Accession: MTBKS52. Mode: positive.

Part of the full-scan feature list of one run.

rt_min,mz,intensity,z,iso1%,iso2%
3.81,1163.284,3.3e1,-,-,-
3.81,1795.336,2.1e1,-,-,-
3.82,115.966,1.2e1,-,-,-
3.83,100.507,1.1e1,-,-,-
3.85,371.220,4.1e1,-,-,-
3.85,933.238,1.7e1,-,-,-
3.86,636.074,3.5e1,-,-,-
3.86,597.127,3.0e1,-,-,-
3.86,318.030,2.2e1,-,-,-
3.86,608.096,6.8e1,2,57,-
3.86,1214.182,6.6e1,-,-,-
3.86,1163.269,4.9e1,-,-,-
3.87,1200.197,2.0e1,-,-,-
3.87,580.623,1.9e1,-,-,-
3.87,288.191,1.5e1,-,-,-
3.88,1199.209,5.8e1,-,-,-
3.89,587.129,7.1e1,-,-,-
3.89,406.157,6.0e1,-,-,-
3.89,341.129,5.4e1,-,-,-
3.91,776.022,1.1e1,-,-,-
3.91,659.129,1.6e1,-,-,-
3.92,1884.358,4.1e1,-,-,-
3.92,545.034,3.1e1,-,-,-
3.93,1279.195,2.5e1,-,-,-
3.93,668.085,2.4e1,-,-,-
3.93,1306.208,1.6e1,-,-,-
3.93,349.137,1.5e1,-,-,-
3.94,1243.281,6.9e1,1,50,-
3.94,627.145,5.6e1,-,-,-
3.94,649.103,3.1e1,-,-,-
3.94,448.093,2.5e1,-,-,-
3.94,618.533,1.8e1,-,-,-
3.94,664.565,1.2e1,-,-,-
3.95,787.194,2.8e1,-,-,-
3.95,969.649,2.0e1,-,-,-
3.95,556.574,1.4e1,-,-,-
3.96,969.129,1.8e1,-,-,-
3.97,141.957,3.4e1,-,-,-
3.97,158.001,1.3e1,-,-,-
3.97,112.011,1.1e1,-,-,-
3.97,169.977,1.0e1,-,-,-
3.99,113.962,6.1e1,-,-,-
3.99,215.123,1.4e1,-,-,-
3.99,154.989,1.2e1,-,-,-
4.01,141.954,2.8e1,-,-,-
4.02,207.134,3.4e1,-,-,-
4.02,635.289,2.2e1,-,-,-
4.02,128.950,5.2e1,-,-,-
4.03,111.981,1.9e1,-,-,-
4.04,653.302,6.7e1,-,-,-
4.04,130.965,4.6e1,-,-,-
4.04,561.027,2.9e1,-,-,-
4.05,653.295,4.8e1,2,66,-
4.05,110.017,1.1e1,-,-,-
4.06,568.298,2.1e1,-,-,-
4.07,433.102,6.6e1,-,-,-
4.07,451.114,6.5e1,-,-,-
4.08,701.099,3.6e1,-,-,-
4.08,593.125,1.6e1,-,-,-
4.10,436.013,5.5e1,-,-,-
4.12,840.075,5.2e1,-,-,-
4.12,548.021,4.5e1,-,-,-
4.12,481.091,3.7e1,-,-,-
4.13,471.085,6.0e1,-,-,-
4.13,151.034,4.7e1,-,-,-
4.13,950.108,4.3e1,-,-,-
4.14,1067.151,2.7e1,-,-,-
4.16,1182.200,6.7e1,-,-,-
4.16,619.062,6.7e1,1,32,-
4.16,591.591,3.4e1,-,-,-
4.16,1152.288,3.1e1,-,-,-
4.16,589.121,1.8e1,-,-,-
4.16,549.128,1.7e1,-,-,-
4.17,1151.258,6.3e1,-,-,-
4.17,665.068,4.4e1,1,30,-
4.17,303.133,3.4e1,-,-,-
4.17,330.543,3.0e1,-,-,-
4.17,111.017,2.3e1,-,-,-
4.17,331.544,1.7e1,-,-,-
4.17,157.999,1.1e1,-,-,-
4.18,664.070,5.2e1,-,-,-
4.18,659.078,2.1e1,-,-,-
4.19,612.155,3.2e1,-,-,-
4.19,558.246,2.1e1,-,-,-
4.20,181.044,4.5e1,-,-,-
4.21,158.002,1.4e1,-,-,-
4.21,313.085,1.1e1,-,-,-
4.22,757.200,5.5e1,-,-,-
4.22,113.963,5.0e1,-,-,-
4.22,115.961,1.4e1,-,-,-
4.23,130.963,4.6e1,-,-,-
4.24,112.010,1.2e1,-,-,-
4.27,623.118,1.3e1,-,-,-
4.29,1227.245,2.3e1,-,-,-
4.29,1228.270,1.6e1,-,-,-
4.30,601.766,3.4e1,-,-,-
4.31,618.139,6.6e1,-,-,-
4.31,536.233,2.2e1,-,-,-
4.31,690.071,1.8e1,-,-,-
4.31,695.089,1.0e1,-,-,-
4.32,577.142,3.9e1,-,-,-
4.34,111.019,2.6e1,-,-,-
4.35,113.962,5.6e1,-,-,-
4.35,112.013,1.7e1,-,-,-
4.36,579.161,3.1e1,-,-,-
4.36,339.064,2.7e1,-,-,-
4.36,145.924,1.3e1,-,-,-
4.36,159.968,1.1e1,-,-,-
4.38,128.952,5.2e1,-,-,-
4.39,197.074,5.0e1,-,-,-
4.39,105.032,4.3e1,-,-,-
4.39,518.205,3.0e1,-,-,-
4.40,764.137,1.2e1,-,-,-
4.41,771.198,5.3e1,-,-,-
4.41,1434.265,4.1e1,-,-,-
4.41,772.215,2.3e1,-,-,-
4.41,111.982,1.3e1,-,-,-
4.41,676.090,2.4e1,-,-,-
4.42,1873.469,6.3e1,-,-,-
4.42,801.172,3.8e1,-,-,-
4.42,623.108,3.4e1,-,-,-
4.42,820.201,2.8e1,-,-,-
4.43,648.137,5.3e1,-,-,-
4.43,663.114,4.6e1,-,-,-
4.43,657.157,4.1e1,-,-,-
4.43,841.118,4.1e1,-,-,-
4.43,819.187,3.9e1,-,-,-
4.43,651.609,3.0e1,-,-,-
4.43,652.128,1.3e1,-,-,-
4.44,680.083,7.0e1,-,-,-
4.44,219.096,4.9e1,-,-,-
4.44,559.046,3.8e1,-,-,-
4.44,786.209,2.9e1,-,-,-
4.45,678.568,2.0e1,-,-,-
4.48,141.959,4.0e1,-,-,-
4.48,114.969,1.2e1,-,-,-
4.50,186.953,3.3e1,-,-,-
4.50,737.404,2.9e1,-,-,-
4.51,737.067,4.5e1,-,-,-
4.52,771.201,6.3e1,-,-,-
4.52,156.965,1.0e1,-,-,-
4.53,777.082,3.8e1,-,-,-
4.54,332.211,4.9e1,-,-,-
4.54,611.163,3.2e1,-,-,-
4.54,154.992,1.0e1,-,-,-
4.55,141.957,3.8e1,-,-,-
4.55,147.044,1.9e1,-,-,-
4.57,637.168,2.8e1,-,-,-
4.57,423.114,3.7e1,-,-,-
4.60,611.151,2.5e1,-,-,-
4.62,156.963,1.1e1,-,-,-
4.63,356.226,4.4e1,-,-,-
4.63,186.956,3.9e1,-,-,-
4.63,481.221,2.5e1,-,-,-
4.63,169.975,1.2e1,-,-,-
4.63,100.507,1.2e1,-,-,-
4.63,363.133,4.1e1,-,-,-
4.64,163.130,5.7e1,-,-,-
4.64,233.079,4.3e1,-,-,-
4.64,639.142,1.8e1,-,-,-
4.65,552.250,1.6e1,-,-,-
4.67,141.954,3.4e1,-,-,-
4.67,115.963,1.4e1,-,-,-
4.68,683.127,1.0e1,-,-,-
4.68,788.194,6.0e1,-,-,-
4.68,165.051,5.5e1,-,-,-
4.68,289.983,2.8e1,-,-,-
4.68,707.194,1.5e1,-,-,-
4.68,561.176,1.4e1,-,-,-
4.71,577.142,4.7e1,-,-,-
4.73,451.118,3.5e1,-,-,-
4.73,533.190,1.2e1,-,-,-
4.73,159.956,1.2e1,-,-,-
4.74,448.092,1.7e1,-,-,-
4.75,110.016,1.2e1,-,-,-
4.76,186.957,4.1e1,-,-,-
4.77,344.252,3.7e1,-,-,-
4.78,625.167,5.7e1,-,-,-
4.78,115.960,1.3e1,-,-,-
4.79,111.016,4.2e1,-,-,-
4.79,112.957,1.4e1,-,-,-
4.79,114.965,1.2e1,-,-,-
4.80,111.019,2.8e1,-,-,-
4.80,111.984,2.1e1,-,-,-
4.80,411.189,1.2e1,-,-,-
4.82,100.507,1.4e1,-,-,-
4.83,758.337,3.2e1,-,-,-
4.83,593.202,1.3e1,-,-,-
4.83,759.014,1.2e1,-,-,-
4.84,112.015,1.5e1,-,-,-
4.85,165.054,3.7e1,-,-,-
4.85,678.069,2.9e1,-,-,-
4.85,855.125,6.9e1,1,47,-
4.85,763.175,6.4e1,-,-,-
4.85,195.062,2.9e1,-,-,-
4.85,884.105,1.6e1,-,-,-
4.85,377.181,1.5e1,-,-,-
4.86,1572.422,2.9e1,-,-,-
4.86,1293.317,2.9e1,-,-,-
4.86,428.059,2.2e1,-,-,-
4.87,1263.321,6.0e1,-,-,-
4.87,783.147,3.4e1,-,-,-
4.87,809.155,3.1e1,-,-,-
4.87,211.130,2.8e1,-,-,-
4.89,1594.319,6.6e1,-,-,-
4.89,773.811,6.2e1,-,-,-
4.89,870.125,2.0e1,-,-,-
4.89,777.427,1.9e1,-,-,-
4.89,828.110,1.8e1,-,-,-
4.89,405.066,1.4e1,-,-,-
4.90,413.057,5.0e1,-,-,-
4.90,946.288,3.3e1,-,-,-
4.90,414.062,2.7e1,-,-,-
4.90,787.205,1.6e1,-,-,-
4.90,625.167,4.8e1,-,-,-
4.91,169.975,1.1e1,-,-,-
4.93,463.116,3.0e1,-,-,-
4.93,851.255,2.1e1,-,-,-
4.93,115.963,1.7e1,-,-,-
4.94,110.015,1.6e1,-,-,-
4.95,112.010,1.6e1,-,-,-
4.96,156.962,1.3e1,-,-,-
4.97,273.165,3.3e1,-,-,-
4.97,410.217,1.3e1,-,-,-
4.98,182.187,5.2e1,-,-,-
4.99,186.954,4.3e1,-,-,-
4.99,355.114,3.6e1,-,-,-
4.99,348.070,3.1e1,-,-,-
4.99,700.164,2.5e1,-,-,-
5.00,625.166,2.0e1,-,-,-
5.00,158.001,1.5e1,-,-,-
5.02,114.968,1.2e1,-,-,-
5.03,569.304,5.7e1,-,-,-
5.03,193.083,1.6e1,-,-,-
5.03,112.958,1.6e1,-,-,-
5.04,565.138,1.9e1,-,-,-
5.05,701.158,3.2e1,-,-,-
5.06,701.166,2.5e1,-,-,-
5.07,113.962,6.3e1,-,-,-
5.07,589.186,5.3e1,-,-,-
5.08,596.267,2.8e1,-,-,-
5.11,169.976,1.5e1,-,-,-
5.14,787.192,7.0e1,-,-,-
5.14,141.960,3.7e1,-,-,-
5.14,596.150,2.7e1,-,-,-
5.15,594.269,4.3e1,-,-,-
5.15,285.163,1.5e1,-,-,-
5.15,114.969,1.4e1,-,-,-
5.16,793.193,2.2e1,-,-,-
5.16,111.979,2.1e1,-,-,-
5.17,112.954,1.9e1,-,-,-
5.18,519.241,3.4e1,-,-,-
5.19,141.957,4.6e1,-,-,-
5.19,378.222,1.1e1,-,-,-
5.20,433.107,5.8e1,-,-,-
5.21,110.016,2.2e1,-,-,-
5.22,114.973,1.1e1,-,-,-
5.23,371.200,2.7e1,-,-,-
5.23,463.125,1.6e1,-,-,-
5.24,186.953,4.4e1,-,-,-
5.24,191.140,3.6e1,-,-,-
5.24,401.152,2.9e1,-,-,-
5.24,263.969,2.9e1,-,-,-
5.24,105.030,2.6e1,-,-,-
5.24,743.236,1.8e1,-,-,-
5.25,145.925,1.8e1,-,-,-
5.27,861.180,7.0e1,-,-,-
5.27,159.956,1.1e1,-,-,-
5.28,112.013,2.5e1,-,-,-
5.28,773.218,1.5e1,-,-,-
5.28,579.176,1.2e1,-,-,-
5.29,771.222,3.4e1,-,-,-
5.30,1530.277,6.8e1,-,-,-
5.30,515.112,2.5e1,-,-,-
5.30,1010.211,1.5e1,-,-,-
5.31,1007.220,5.2e1,-,-,-
5.31,757.179,3.9e1,-,-,-
5.31,1039.657,1.3e1,-,-,-
5.32,633.075,3.0e1,-,-,-
5.32,522.239,2.4e1,-,-,-
5.32,1000.211,2.3e1,-,-,-
5.32,831.175,1.3e1,-,-,-
5.32,713.212,1.1e1,-,-,-
5.35,133.099,6.2e1,-,-,-
5.35,186.957,4.3e1,-,-,-
5.36,195.132,4.1e1,-,-,-
5.38,477.097,2.9e1,-,-,-
5.38,223.129,2.6e1,-,-,-
5.38,114.967,1.4e1,-,-,-
5.39,112.951,1.5e1,-,-,-
5.39,835.248,3.3e1,-,-,-
5.39,837.255,2.2e1,-,-,-
5.40,520.233,1.9e1,-,-,-
5.40,815.185,1.6e1,-,-,-
5.44,100.505,1.5e1,-,-,-
5.45,149.024,1.6e1,-,-,-
5.46,491.112,4.3e1,-,-,-
5.47,143.955,1.4e1,-,-,-
5.48,115.959,1.8e1,-,-,-
5.49,114.967,1.7e1,-,-,-
5.50,159.961,1.4e1,-,-,-
5.50,744.200,6.1e1,-,-,-
5.51,169.973,1.8e1,-,-,-
5.52,740.253,1.9e1,-,-,-
5.52,401.146,1.8e1,-,-,-
5.52,171.989,1.3e1,-,-,-
5.53,331.075,6.4e1,-,-,-
5.53,771.201,4.7e1,-,-,-
5.54,516.155,5.5e1,-,-,-
5.54,772.186,1.9e1,-,-,-
5.54,177.047,1.6e1,-,-,-
5.54,786.252,1.3e1,-,-,-
5.54,821.245,1.1e1,-,-,-
5.55,671.188,4.9e1,-,-,-
5.56,145.930,1.8e1,-,-,-
5.56,715.187,3.1e1,-,-,-
5.56,154.991,1.4e1,-,-,-
5.57,114.978,1.2e1,-,-,-
5.59,100.507,1.6e1,-,-,-
5.61,139.988,1.7e1,-,-,-
5.61,159.961,1.4e1,-,-,-
5.63,145.926,1.5e1,-,-,-
5.63,171.986,1.1e1,-,-,-
5.64,741.180,2.9e1,-,-,-
5.64,157.997,1.8e1,-,-,-
5.64,154.981,1.3e1,-,-,-
5.64,491.098,1.2e1,-,-,-
5.65,111.016,6.5e1,-,-,-
5.65,401.157,1.1e1,-,-,-
5.67,128.950,6.0e1,-,-,-
5.67,110.013,1.6e1,-,-,-
5.69,567.161,7.0e1,-,-,-
5.71,568.179,3.2e1,-,-,-
5.72,493.128,5.2e1,-,-,-
5.72,186.954,5.4e1,-,-,-
5.72,711.180,4.6e1,-,-,-
5.73,141.957,4.6e1,-,-,-
5.73,117.929,1.2e1,-,-,-
5.74,158.001,1.5e1,-,-,-
5.75,115.963,1.8e1,-,-,-
5.76,143.953,1.4e1,-,-,-
5.78,213.145,4.7e1,-,-,-
5.78,330.067,2.9e1,-,-,-
5.78,145.929,1.9e1,-,-,-
5.78,171.986,1.3e1,-,-,-
5.79,331.076,4.6e1,-,-,-
5.80,110.016,1.8e1,-,-,-
5.81,128.948,6.0e1,-,-,-
5.82,635.275,2.5e1,-,-,-
5.82,331.212,1.4e1,-,-,-
5.84,128.951,5.4e1,-,-,-
5.84,111.982,2.0e1,-,-,-
5.84,371.152,1.1e1,-,-,-
5.87,141.956,4.6e1,-,-,-
5.87,227.022,3.4e1,-,-,-
5.87,165.020,1.5e1,-,-,-
5.87,159.962,1.3e1,-,-,-
5.89,115.968,1.9e1,-,-,-
5.89,112.957,1.4e1,-,-,-
5.89,100.506,2.1e1,-,-,-
5.91,237.954,6.5e1,-,-,-
5.91,139.037,4.8e1,-,-,-
5.91,233.983,3.2e1,-,-,-
5.92,145.927,2.1e1,-,-,-
5.92,171.146,1.4e1,-,-,-
5.92,182.956,1.0e1,-,-,-
5.93,112.013,3.5e1,-,-,-
5.94,154.992,1.4e1,-,-,-
5.94,689.192,2.9e1,-,-,-
5.94,340.122,2.2e1,-,-,-
5.95,139.984,1.3e1,-,-,-
5.97,111.015,5.4e1,-,-,-
5.98,687.190,2.5e1,-,-,-
6.01,141.958,4.9e1,-,-,-
6.01,115.963,1.7e1,-,-,-
6.01,100.505,1.3e1,-,-,-
6.07,353.085,2.7e1,-,-,-
6.08,111.518,1.3e1,-,-,-
6.08,117.935,1.1e1,-,-,-
6.09,827.257,2.3e1,-,-,-
6.09,761.176,1.4e1,-,-,-
6.10,527.150,3.2e1,-,-,-
6.11,828.282,2.0e1,-,-,-
6.11,672.185,1.1e1,-,-,-
6.11,114.968,1.6e1,-,-,-
6.12,112.958,1.7e1,-,-,-
6.14,130.965,6.5e1,-,-,-
6.14,110.012,1.8e1,-,-,-
6.14,159.961,1.1e1,-,-,-
6.17,110.019,1.7e1,-,-,-
6.20,159.956,1.3e1,-,-,-
6.21,184.983,1.4e1,-,-,-
6.23,342.302,3.6e1,-,-,-
6.23,115.964,2.0e1,-,-,-
6.23,114.969,1.8e1,-,-,-
6.24,557.155,4.1e1,-,-,-
6.24,112.013,3.8e1,-,-,-
6.24,110.016,2.5e1,-,-,-
6.24,112.952,1.5e1,-,-,-
6.26,100.503,1.2e1,-,-,-
